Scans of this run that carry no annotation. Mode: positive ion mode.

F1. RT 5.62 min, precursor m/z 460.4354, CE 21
76.9832:771 135.1228:879 258.8206:784 323.2265:999

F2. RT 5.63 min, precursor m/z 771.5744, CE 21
184.0734:30 299.0634:35 301.1429:51 317.8983:32 381.2982:67 413.2661:663 414.2693:999 415.2374:66 415.2720:637 540.3037:35 562.5745:33 666.0316:34 696.0396:30 709.5200:38

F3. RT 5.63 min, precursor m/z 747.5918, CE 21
407.2935:7 481.3316:6 747.5914:999

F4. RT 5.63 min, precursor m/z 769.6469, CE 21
329.2432:11 338.1898:21 463.3199:22 752.5244:10 769.6501:999

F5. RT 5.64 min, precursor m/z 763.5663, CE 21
763.5658:999

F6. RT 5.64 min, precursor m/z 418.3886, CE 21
60.0808:999 145.8752:723 198.0235:858 203.2075:827 231.9689:906 264.0535:754 312.2975:889 344.2088:811 415.7302:790

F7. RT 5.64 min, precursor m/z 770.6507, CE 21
184.0737:36 301.1416:33 338.1900:84 341.3049:82 381.2975:27 413.2661:999 696.4983:46 752.5253:40 770.6537:624

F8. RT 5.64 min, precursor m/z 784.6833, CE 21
184.0734:45 236.1956:14 382.2997:27 393.2974:29 394.3008:22 414.2670:21 462.4697:13 642.8774:15 697.6187:13 739.5947:23 741.4704:22 784.6830:999

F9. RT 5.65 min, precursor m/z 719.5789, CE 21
184.0729:19 382.3006:6 719.5786:999

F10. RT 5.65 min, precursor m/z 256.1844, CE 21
194.0093:66 256.1842:999

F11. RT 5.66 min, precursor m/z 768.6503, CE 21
98.9274:35 117.0908:41 184.0733:44 483.3551:39 484.3562:69 682.7070:40 698.0732:35 732.5405:35 751.6122:57 768.6527:999

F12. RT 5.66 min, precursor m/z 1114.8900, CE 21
203.0851:20 773.5927:6 774.5932:8 1114.8900:999

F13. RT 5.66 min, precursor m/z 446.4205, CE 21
149.0231:721 164.9314:589 182.0063:621 366.2728:598 414.2698:999

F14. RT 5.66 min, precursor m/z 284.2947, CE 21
203.0852:8 284.2945:999

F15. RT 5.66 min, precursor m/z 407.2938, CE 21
90.8882:10 215.7658:11 241.2639:10 256.7855:10 295.7565:11 361.3264:42 407.2936:999

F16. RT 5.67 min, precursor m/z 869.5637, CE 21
151.0460:29 323.2255:161 341.2366:87 353.6779:30 397.2626:525 415.2744:42 417.2684:78 511.2551:968 663.5246:34 681.5316:43 869.5627:999

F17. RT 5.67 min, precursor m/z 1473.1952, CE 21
176.9912:53 204.2482:56 546.3118:47 746.5950:64 747.5919:980 748.5960:999 871.4595:47 1053.7389:52 1110.7793:60 1445.9468:55

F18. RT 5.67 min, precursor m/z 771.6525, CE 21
301.1406:25 381.2975:37 413.2661:999 414.2690:41 771.6559:23

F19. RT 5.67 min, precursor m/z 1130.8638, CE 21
142.0714:20 142.9095:22 191.2403:23 231.2215:22 329.8409:22 536.7961:21 747.5930:29 1130.8641:999

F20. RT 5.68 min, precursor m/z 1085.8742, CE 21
1084.8792:7 1085.8749:999

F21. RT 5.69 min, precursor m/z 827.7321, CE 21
102.1277:999 103.1311:183 203.9117:118 476.6684:139 740.3220:130 769.5762:170 811.9924:131 827.7360:695

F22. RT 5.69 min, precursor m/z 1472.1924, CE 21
189.1317:166 232.7460:190 352.4123:167 499.5169:199 548.3881:188 650.7005:174 747.5935:999 908.6893:196 1065.7333:188

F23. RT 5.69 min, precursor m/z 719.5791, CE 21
89.0883:84 109.0090:88 184.0734:999 327.2491:102 483.4316:94

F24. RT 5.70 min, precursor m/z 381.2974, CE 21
381.2974:999

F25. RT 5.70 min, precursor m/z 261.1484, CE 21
117.0374:270 149.0236:999 261.1457:301

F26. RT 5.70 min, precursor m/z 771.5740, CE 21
184.0736:999 239.0949:256 253.1292:229 282.9738:235 413.2670:620 414.2697:909 415.2724:743 416.2755:479 449.3619:219

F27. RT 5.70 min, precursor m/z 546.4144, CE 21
156.1385:999 191.1781:202 298.1830:172 365.3005:192 532.9268:189

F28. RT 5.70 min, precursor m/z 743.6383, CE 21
184.0736:999 341.7486:539 361.1194:576 395.3742:463 413.2650:972 427.2420:453 585.4406:464 708.6040:650

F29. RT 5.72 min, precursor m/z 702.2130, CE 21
184.0733:118 223.0639:542 266.9998:120 281.0504:153 297.0821:202 298.8488:107 315.9984:115 355.0699:999 359.0297:270 371.1003:613 406.9482:118 429.0881:502 445.1197:509 473.4572:119 667.1769:142 702.2067:666

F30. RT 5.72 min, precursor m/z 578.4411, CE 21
104.1071:833 152.8076:275 164.0176:271 179.1691:231 184.0735:999 288.8023:258 308.7402:255 324.3972:221 335.6991:241 358.0240:267 492.9053:267 560.4044:340

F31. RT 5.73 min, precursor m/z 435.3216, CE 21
56.0762:153 92.0876:160 104.9994:168 128.1265:188 160.9774:171 180.1128:164 192.9976:166 328.2714:191 435.3238:999

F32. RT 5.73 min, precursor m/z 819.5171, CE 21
85.8678:125 89.9768:134 91.1046:125 184.0741:169 203.0850:688 205.8146:140 418.0350:151 429.2390:999 482.3420:136 510.3450:123 650.3192:155

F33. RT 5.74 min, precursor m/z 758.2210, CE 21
134.9967:26 149.0449:70 167.1233:20 184.0734:197 221.0843:52 225.0437:30 239.0952:51 281.0507:159 285.0101:30 299.0616:260 306.8694:22 341.0181:81 355.0700:90 359.0292:152 415.0366:143 429.0893:136 503.1089:120 681.0206:25 758.2213:999

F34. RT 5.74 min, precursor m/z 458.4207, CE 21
88.1122:999 126.9123:229 202.0896:445 360.7521:254 421.1559:248

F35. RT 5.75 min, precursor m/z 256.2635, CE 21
194.0093:21 256.2633:999

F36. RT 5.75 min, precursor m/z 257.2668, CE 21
148.9653:6 195.0122:8 196.0052:7 203.0857:34 225.2518:7 257.2668:999

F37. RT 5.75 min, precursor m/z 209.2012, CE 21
149.0233:299 150.0267:12 167.0340:48 209.2012:999

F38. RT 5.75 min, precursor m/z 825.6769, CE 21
117.0910:568 175.1330:311 197.8634:146 276.1903:166 291.2164:148 541.3929:999 698.6922:161 808.6485:289 825.6762:281

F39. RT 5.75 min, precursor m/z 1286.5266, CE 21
179.0390:720 224.9793:999 245.9106:671 299.2636:699 353.0472:618 368.6856:637 391.0732:657 429.8020:589 941.7598:805 989.1852:648

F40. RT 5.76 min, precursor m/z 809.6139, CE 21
173.1536:216 175.1331:45 184.0737:44 231.1950:40 233.1747:63 391.3704:14 508.1763:17 524.8801:16 605.3800:15 801.1041:43 801.6013:53 802.1082:17 809.6150:999

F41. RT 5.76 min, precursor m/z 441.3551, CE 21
441.2254:15 441.3547:999

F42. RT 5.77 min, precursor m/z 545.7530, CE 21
156.1382:999 203.0850:910 221.7421:212 367.2966:215 375.8534:203 389.3649:251 497.8618:218 535.7090:268 540.0818:661 540.4128:704 545.7555:444

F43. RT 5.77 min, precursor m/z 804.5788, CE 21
301.1414:47 302.1447:20 413.2661:999 414.2695:995

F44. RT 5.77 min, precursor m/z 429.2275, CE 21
55.0203:890 59.8968:941 71.9409:818 131.1595:983 254.8774:914 359.0270:999

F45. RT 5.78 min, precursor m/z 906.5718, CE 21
205.1230:38 219.1742:77 221.2317:23 295.1169:34 329.3206:25 355.0684:53 429.0893:36 443.1694:565 499.2322:145 502.1515:23 516.3405:24 555.2946:215 563.2260:115 591.2239:133 609.2324:330 611.3575:94 665.2956:42 668.3121:25 675.3476:24 703.3468:31 785.8480:24 906.5731:999

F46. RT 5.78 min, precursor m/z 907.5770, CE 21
129.9576:31 219.1744:84 333.8806:39 355.0710:44 359.0289:40 443.1694:320 444.1739:224 499.2333:51 500.2351:73 555.2946:66 556.2970:94 564.2306:61 591.2231:52 592.2261:81 609.2313:104 610.2325:164 648.2892:39 779.2517:39 907.5761:999

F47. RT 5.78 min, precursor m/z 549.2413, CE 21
82.9700:219 86.9162:236 130.8644:205 153.8505:186 365.1924:225 376.7401:224 413.2664:999 491.1639:198

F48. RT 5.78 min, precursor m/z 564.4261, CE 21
66.9702:948 68.9010:999 90.9968:877 95.9454:823 152.0413:841 201.7595:823 390.8046:784 559.4286:867

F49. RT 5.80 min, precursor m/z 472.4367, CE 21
69.0639:118 80.9478:333 91.0344:137 102.1276:999 251.1699:132 273.3270:135 413.2657:209 414.2701:216 423.3244:128 472.4355:139

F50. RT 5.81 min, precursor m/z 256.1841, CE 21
88.0757:16 194.0093:67 256.1842:999

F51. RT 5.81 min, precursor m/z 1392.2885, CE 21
186.0075:694 293.9471:773 399.6617:788 521.9866:824 668.2896:999 993.3282:871 1316.0923:918 1330.3624:904

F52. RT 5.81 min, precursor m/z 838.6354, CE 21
171.8723:25 173.1537:137 175.1330:29 175.9588:24 233.1745:54 305.8513:24 357.1786:24 462.0618:26 572.1895:25 632.4349:26 653.5494:67 838.6362:999

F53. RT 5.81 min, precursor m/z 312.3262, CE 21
71.0813:9 80.8697:8 83.0386:8 97.8667:8 100.0327:11 312.3259:999

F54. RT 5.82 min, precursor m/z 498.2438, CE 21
145.1921:114 283.3231:145 413.2667:999 464.7600:144 498.2445:124

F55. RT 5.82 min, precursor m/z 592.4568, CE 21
62.9388:816 190.7793:936 221.0047:896 477.0149:991 547.5182:999

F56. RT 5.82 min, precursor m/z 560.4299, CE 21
71.0862:210 84.9707:186 104.0604:192 158.9639:527 170.1539:623 203.0851:999 241.2081:186 283.0641:193 360.8088:203 472.6785:208 488.9800:192

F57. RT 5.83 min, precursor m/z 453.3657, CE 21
60.0807:999 61.0841:331 69.9957:172 100.9959:192 376.7960:177 430.2778:163

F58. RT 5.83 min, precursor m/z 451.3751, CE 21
60.0808:999 61.0842:118 149.0232:40 392.2866:67

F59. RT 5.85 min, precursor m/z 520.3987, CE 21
213.8154:874 277.7343:909 302.0950:993 339.0562:957 418.0445:999

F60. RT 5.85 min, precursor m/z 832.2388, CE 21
103.1412:76 184.0732:144 221.0847:118 239.0949:63 281.0515:84 299.0624:171 355.0695:823 359.0274:81 413.2660:155 415.0396:76 429.0902:101 495.7080:62 537.8958:57 551.2073:56 559.8760:56 666.3115:62 832.2398:999

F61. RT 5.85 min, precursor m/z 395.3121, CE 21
149.0236:39 294.3285:35 302.2836:33 387.0087:40 395.3128:999

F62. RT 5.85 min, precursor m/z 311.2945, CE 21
90.0620:25 91.0954:25 125.1072:29 208.1896:43 259.8992:27 286.0015:30 311.2943:999

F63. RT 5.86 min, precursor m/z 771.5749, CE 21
184.0736:549 245.7595:221 248.9836:190 413.2649:999 447.4903:207 527.4550:237

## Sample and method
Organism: Homo sapiens; human cytomegalovirus
Instrument: Thermo Orbitrap Exploris 240
Sample: method: positive mode, reversed phase C18; treatment: HCMV infection with vehicle (water); material: cultured primary fibroblast cells; time: 72 hours post infection; strain: primary human foreskin fibroblasts (HFF); sample source: Primary human fibroblast cells (HFF)
Dataset: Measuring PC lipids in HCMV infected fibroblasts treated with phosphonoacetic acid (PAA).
